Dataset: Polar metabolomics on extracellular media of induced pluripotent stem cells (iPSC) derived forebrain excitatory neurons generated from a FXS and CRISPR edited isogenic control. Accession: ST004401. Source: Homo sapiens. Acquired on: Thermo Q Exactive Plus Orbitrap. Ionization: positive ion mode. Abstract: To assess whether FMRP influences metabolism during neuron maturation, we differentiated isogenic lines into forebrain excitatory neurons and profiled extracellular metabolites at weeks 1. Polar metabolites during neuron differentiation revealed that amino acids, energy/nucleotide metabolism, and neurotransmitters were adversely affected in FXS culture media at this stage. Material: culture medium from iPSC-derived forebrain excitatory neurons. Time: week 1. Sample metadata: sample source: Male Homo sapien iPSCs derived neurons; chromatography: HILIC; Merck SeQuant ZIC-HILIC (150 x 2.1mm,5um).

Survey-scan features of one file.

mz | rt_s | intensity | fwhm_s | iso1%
684.203 | 799 | 3.0e4 | 13 | -
259.063 | 799 | 2.8e4 | 20 | -
175.144 | 799 | 2.7e4 | 19 | -
242.175 | 799 | 2.3e4 | 38 | -
252.144 | 801 | 3.4e4 | 45 | -
167.107 | 801 | 3.0e4 | 22 | -
137.107 | 801 | 2.7e4 | 30 | -
238.180 | 801 | 2.7e4 | 17 | -
94.046 | 801 | 2.3e4 | 7 | -
116.127 | 801 | 2.0e4 | 16 | -
179.154 | 802 | 9.0e4 | 27 | -
154.098 | 802 | 3.1e4 | 10 | -
220.040 | 802 | 2.9e4 | 13 | -
108.056 | 802 | 2.7e4 | 16 | -
224.134 | 802 | 2.5e4 | 20 | -
247.176 | 804 | 4.7e4 | 19 | -
312.083 | 804 | 3.0e4 | 26 | -
200.201 | 804 | 2.9e4 | 38 | -
229.166 | 808 | 8.2e4 | 26 | -
88.079 | 808 | 2.7e4 | 22 | -
172.146 | 808 | 1.9e4 | 16 | -
190.134 | 808 | 1.8e4 | 12 | -
94.046 | 809 | 3.1e4 | 32 | -
187.108 | 809 | 2.7e4 | 65 | -
84.056 | 809 | 2.6e4 | 13 | -
182.118 | 809 | 2.2e4 | 14 | -
188.107 | 809 | 2.0e4 | 7 | -
142.098 | 811 | 1.6e4 | 12 | -
134.071 | 812 | 2.5e4 | 38 | -
211.952 | 812 | 2.0e4 | 9 | -
197.129 | 814 | 2.8e4 | 25 | -
169.097 | 814 | 2.5e4 | 14 | -
105.070 | 814 | 2.4e4 | 17 | -
220.925 | 814 | 2.4e4 | 22 | -
373.322 | 814 | 2.3e4 | 17 | -
106.053 | 814 | 2.2e4 | 12 | -
212.105 | 815 | 4.0e4 | 12 | -
176.092 | 815 | 2.2e4 | 13 | -
124.004 | 815 | 1.8e4 | 12 | -
140.071 | 817 | 1.9e4 | 9 | -
